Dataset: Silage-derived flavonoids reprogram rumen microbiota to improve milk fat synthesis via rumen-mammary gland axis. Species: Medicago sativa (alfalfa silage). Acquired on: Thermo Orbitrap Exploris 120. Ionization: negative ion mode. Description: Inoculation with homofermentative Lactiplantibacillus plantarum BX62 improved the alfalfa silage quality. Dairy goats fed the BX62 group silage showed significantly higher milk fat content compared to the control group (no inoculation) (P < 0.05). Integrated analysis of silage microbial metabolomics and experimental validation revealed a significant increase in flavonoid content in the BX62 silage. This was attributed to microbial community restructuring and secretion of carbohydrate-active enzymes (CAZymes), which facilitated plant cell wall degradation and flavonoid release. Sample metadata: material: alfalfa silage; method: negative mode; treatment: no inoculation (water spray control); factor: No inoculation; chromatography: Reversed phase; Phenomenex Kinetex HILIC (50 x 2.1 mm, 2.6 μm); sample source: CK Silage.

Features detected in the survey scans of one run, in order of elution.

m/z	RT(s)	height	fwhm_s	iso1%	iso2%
311.0759	164	3.2e6	12	-	-
300.1342	164	2.5e6	3	-	-
475.2165	164	2.4e6	3	27	-
262.1284	164	1.6e6	6	-	-
403.2072	164	1.4e6	4	-	-
269.0291	164	1.2e6	6	-	-
235.1188	164	1.2e6	2	-	-
254.1003	164	9.6e5	3	-	-
208.0738	164	9.4e5	5	-	-
279.1356	164	3.5e6	3	18	-
297.1330	164	3.4e6	5	17	-
416.2637	164	2.3e6	3	28	-
671.2576	164	1.9e6	4	37	-
526.1809	164	1.7e6	4	31	-
252.0844	164	1.3e6	9	-	-
534.2439	164	1.0e6	1	-	-
511.1101	164	9.2e5	4	-	-
213.0759	165	6.5e6	4	12	-
269.1018	165	4.5e6	3	15	-
222.0761	165	3.8e6	4	-	-
361.1386	165	2.3e6	4	16	-
168.1022	165	2.2e6	8	-	-
333.1904	165	1.9e6	5	-	-
277.1545	165	1.9e6	3	-	-
614.2059	165	1.5e6	3	28	-
363.1066	165	1.4e6	4	-	-
278.1054	165	1.0e6	6	-	-
329.0682	165	1.0e6	3	-	-
293.0975	165	9.4e5	7	-	-
461.2125	165	6.2e6	5	22	-
199.0966	165	3.2e6	6	-	-
249.0757	165	1.7e6	3	-	-
323.1237	165	1.3e6	3	-	-
551.2479	165	4.7e6	2	32	-
289.1643	165	3.7e6	20	-	-
506.2135	165	1.6e6	3	-	-
409.2215	165	1.2e6	2	-	-
338.1594	166	5.4e6	3	21	-
597.2167	166	1.7e6	3	22	-
375.1185	166	1.4e6	5	-	-
